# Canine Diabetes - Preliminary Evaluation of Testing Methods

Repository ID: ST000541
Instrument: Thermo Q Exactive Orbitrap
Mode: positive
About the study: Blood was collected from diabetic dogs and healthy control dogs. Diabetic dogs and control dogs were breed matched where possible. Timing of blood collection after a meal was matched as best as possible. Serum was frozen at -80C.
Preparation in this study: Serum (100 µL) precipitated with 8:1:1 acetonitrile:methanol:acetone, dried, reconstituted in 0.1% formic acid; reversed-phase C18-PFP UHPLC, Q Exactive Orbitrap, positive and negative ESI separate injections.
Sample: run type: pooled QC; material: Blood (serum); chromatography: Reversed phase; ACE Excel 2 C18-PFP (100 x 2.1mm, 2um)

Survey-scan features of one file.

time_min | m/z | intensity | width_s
9.84 | 121.1011 | 3.4e5 | 2
9.84 | 150.5593 | 3.1e5 | 2
9.84 | 443.1944 | 3.0e5 | 1
9.84 | 154.0784 | 3.0e5 | 2
9.84 | 323.1271 | 2.6e5 | 2
9.85 | 130.0649 | 7.1e5 | 2
9.86 | 273.1688 | 1.9e6 | 2
9.86 | 82.0221 | 5.5e5 | 2
9.86 | 318.2266 | 5.3e5 | 2
9.86 | 367.2080 | 2.7e5 | 2
9.86 | 92.5222 | 3.4e5 | 7
9.87 | 74.0600 | 6.9e5 | 21
9.87 | 171.1375 | 3.9e5 | 2
9.87 | 153.1271 | 2.3e5 | 2
9.87 | 90.5067 | 3.6e5 | 4
9.87 | 327.2154 | 2.5e5 | 3
9.88 | 363.2154 | 1.4e6 | 2
9.88 | 262.6244 | 2.5e5 | 2
9.88 | 244.1536 | 5.0e5 | 4
9.88 | 209.1166 | 3.0e5 | 2
9.88 | 232.1536 | 2.6e5 | 2
9.89 | 215.1272 | 1.0e6 | 2
9.89 | 174.0671 | 3.9e5 | 2
9.89 | 90.5067 | 3.7e5 | 2
9.89 | 197.1167 | 3.3e5 | 2
9.89 | 168.0671 | 2.9e5 | 2
9.89 | 189.1117 | 4.6e5 | 2
9.89 | 155.0593 | 3.4e5 | 2
9.90 | 82.0220 | 5.9e5 | 2
9.90 | 237.1476 | 2.7e5 | 2
9.90 | 89.5066 | 1.5e6 | 5
9.90 | 109.0223 | 7.9e5 | 88
9.90 | 173.1168 | 4.6e5 | 2
9.90 | 113.0958 | 4.0e5 | 2
9.90 | 147.0619 | 3.2e5 | 2
9.90 | 102.0061 | 2.8e5 | 3
9.91 | 277.1402 | 3.9e5 | 2
9.91 | 82.5371 | 3.7e5 | 16
9.91 | 151.0750 | 3.5e5 | 3
9.92 | 90.5066 | 3.7e5 | 1
9.92 | 296.0697 | 5.3e5 | 3
9.92 | 372.1574 | 2.8e5 | 2
9.92 | 327.2154 | 2.5e5 | 2
9.93 | 82.0220 | 5.9e5 | 2
9.93 | 152.0161 | 6.7e5 | 2
9.93 | 223.1685 | 3.7e5 | 4
9.94 | 157.1220 | 1.1e6 | 2
9.94 | 139.1114 | 5.7e5 | 2
9.94 | 167.0851 | 3.7e5 | 2
9.94 | 222.1458 | 3.3e5 | 7
9.94 | 89.5066 | 1.3e6 | 1
9.95 | 166.0753 | 1.3e6 | 2
9.95 | 249.0903 | 3.1e5 | 2
9.95 | 170.1171 | 1.4e6 | 2
9.95 | 124.1119 | 1.0e6 | 2
9.95 | 362.1158 | 5.7e5 | 2
9.95 | 146.0640 | 4.6e5 | 2
9.95 | 261.1089 | 2.4e5 | 3
9.96 | 153.5482 | 3.3e5 | 2
9.96 | 102.0068 | 2.8e5 | 4
9.97 | 90.5067 | 3.7e5 | 5
9.97 | 89.5066 | 1.3e6 | 4
9.98 | 113.0958 | 3.9e5 | 2
9.98 | 251.1245 | 1.5e6 | 2
9.98 | 229.1427 | 1.4e6 | 2
9.98 | 216.1587 | 3.9e5 | 2
9.98 | 293.1351 | 2.5e5 | 2
9.98 | 211.1323 | 4.3e5 | 2
9.99 | 271.1530 | 3.0e5 | 2
9.99 | 164.0684 | 2.7e5 | 3
9.99 | 151.5440 | 1.8e6 | 3
9.99 | 159.5301 | 4.6e5 | 3
9.99 | 258.1689 | 3.8e5 | 2
9.99 | 241.1427 | 3.6e5 | 4
9.99 | 201.5700 | 3.5e5 | 3
9.99 | 79.0177 | 2.8e5 | 1
9.99 | 263.1246 | 2.5e5 | 3
10.00 | 123.0439 | 1.2e6 | 2
10.00 | 194.0519 | 1.0e6 | 2
10.00 | 273.0749 | 5.9e5 | 2
10.00 | 304.1145 | 4.8e5 | 2
10.00 | 200.1640 | 4.0e5 | 9
10.00 | 223.0489 | 4.0e5 | 2
10.00 | 402.1325 | 2.9e5 | 3
10.00 | 326.0962 | 2.6e5 | 2
10.00 | 305.0434 | 2.6e5 | 2
10.00 | 413.6377 | 2.5e5 | 1
10.00 | 366.0848 | 2.3e5 | 3
10.00 | 172.0572 | 1.0e6 | 2
10.00 | 119.0490 | 6.0e5 | 2
10.00 | 147.0437 | 5.4e5 | 2
10.00 | 224.1275 | 4.2e5 | 2
10.00 | 175.5354 | 3.8e5 | 2
10.00 | 346.0697 | 3.1e5 | 3
10.00 | 107.0484 | 2.8e5 | 2
10.00 | 607.2223 | 2.7e5 | 2
10.00 | 361.1057 | 2.3e5 | 3
10.00 | 377.0782 | 2.4e5 | 2
10.00 | 143.1063 | 2.3e5 | 4
10.01 | 173.1170 | 7.5e5 | 3
10.01 | 127.1115 | 6.4e5 | 2
10.01 | 147.0619 | 4.8e5 | 4
10.01 | 230.1745 | 4.7e5 | 2
10.01 | 601.2059 | 3.1e5 | 2
10.01 | 218.5668 | 2.4e5 | 2
10.01 | 252.1563 | 2.9e5 | 2
10.02 | 249.1090 | 1.0e6 | 1
10.02 | 312.2160 | 4.2e5 | 2
10.02 | 209.1163 | 3.1e5 | 2
10.02 | 281.1352 | 3.0e5 | 2
10.02 | 167.5753 | 2.8e5 | 3
10.02 | 227.1271 | 7.7e5 | 2
10.03 | 187.1324 | 7.9e5 | 2
10.03 | 169.1219 | 5.4e5 | 3
10.03 | 154.0698 | 5.3e5 | 2
10.03 | 265.0811 | 4.3e5 | 3
10.04 | 223.1686 | 2.6e5 | 5
10.04 | 89.5066 | 1.3e6 | 1
10.04 | 82.0221 | 6.1e5 | 5
10.04 | 102.0064 | 2.9e5 | 5
10.05 | 90.5067 | 4.1e5 | 3
10.05 | 202.1433 | 4.0e5 | 2
10.05 | 89.5066 | 1.4e6 | 2
10.05 | 137.0958 | 2.5e5 | 3
10.06 | 286.2005 | 2.4e5 | 2
10.07 | 82.0221 | 5.9e5 | 2
10.07 | 333.1533 | 4.2e5 | 2
10.07 | 206.5671 | 3.3e5 | 1
10.07 | 201.1116 | 3.1e5 | 2
10.07 | 361.2000 | 2.7e5 | 2
10.07 | 95.0438 | 2.8e5 | 27
10.08 | 209.0802 | 2.9e5 | 2
10.08 | 89.5066 | 1.4e6 | 1
10.09 | 92.5223 | 3.9e5 | 38
10.09 | 82.5371 | 3.3e5 | 1
10.10 | 88.0756 | 2.6e5 | 61
10.11 | 90.5067 | 4.6e5 | 4
10.11 | 89.5066 | 1.4e6 | 2
10.11 | 102.0066 | 3.2e5 | 4
10.11 | 82.0221 | 6.6e5 | 2
10.12 | 261.1089 | 4.0e5 | 3
10.12 | 89.5066 | 1.3e6 | 1
10.12 | 300.2161 | 2.5e5 | 2
10.13 | 179.0592 | 1.0e6 | 2
10.13 | 254.1379 | 7.7e5 | 2
10.13 | 158.5460 | 3.8e5 | 2
10.14 | 89.5066 | 1.4e6 | 4
10.14 | 82.5371 | 3.0e5 | 3
10.14 | 109.0416 | 2.5e5 | 42
10.14 | 229.1428 | 3.8e5 | 3
10.16 | 104.0300 | 1.7e6 | 62
10.16 | 82.0221 | 7.0e5 | 3
10.16 | 213.1456 | 5.6e5 | 2
10.16 | 82.5371 | 3.3e5 | 1
10.16 | 95.0437 | 2.8e5 | 1
10.16 | 83.5168 | 2.5e5 | 4
10.16 | 293.1349 | 2.4e5 | 3
10.17 | 199.1323 | 2.8e5 | 2
10.17 | 70.0124 | 7.6e5 | 1
10.18 | 310.2003 | 5.4e5 | 3
10.18 | 79.0178 | 2.4e5 | 2
10.18 | 278.1955 | 1.3e6 | 2
10.18 | 157.0855 | 1.2e6 | 2
10.18 | 179.5801 | 5.7e5 | 2
10.18 | 340.1420 | 3.2e5 | 2
10.19 | 175.0961 | 6.4e5 | 2
10.19 | 280.1424 | 4.5e5 | 1
10.19 | 82.5371 | 2.8e5 | 2
10.19 | 82.0221 | 5.6e5 | 3
10.20 | 79.0177 | 2.4e5 | 1
10.22 | 89.5066 | 1.3e6 | 2
10.22 | 229.1429 | 4.8e5 | 2
10.23 | 94.5456 | 2.4e5 | 43
10.23 | 90.5067 | 4.6e5 | 5
10.24 | 82.5371 | 3.0e5 | 3
10.24 | 90.5067 | 4.8e5 | 1
10.25 | 82.0221 | 6.5e5 | 3
10.26 | 295.1509 | 2.7e5 | 4
10.26 | 308.1637 | 2.4e5 | 2
10.26 | 191.0880 | 5.2e5 | 2
10.26 | 283.1509 | 4.9e5 | 2
10.26 | 82.5371 | 3.2e5 | 5
10.26 | 170.5747 | 2.4e5 | 2
10.26 | 243.1584 | 1.2e6 | 2
10.27 | 332.2421 | 3.5e5 | 2
10.27 | 102.0069 | 2.9e5 | 3
10.28 | 90.5067 | 4.8e5 | 2
10.28 | 79.0178 | 2.5e5 | 1
10.29 | 94.0450 | 1.8e6 | 206
10.29 | 70.0125 | 8.2e5 | 29
10.29 | 95.0438 | 2.8e5 | 5
10.29 | 89.5066 | 1.3e6 | 3
10.29 | 82.0221 | 6.3e5 | 3
10.29 | 103.0314 | 4.7e5 | 61
10.30 | 81.5180 | 5.5e5 | 42
10.30 | 90.5067 | 5.0e5 | 2
10.32 | 271.1531 | 9.0e5 | 2
10.33 | 89.5066 | 1.3e6 | 1
10.33 | 243.1584 | 1.1e6 | 2
10.33 | 261.1688 | 6.8e5 | 2
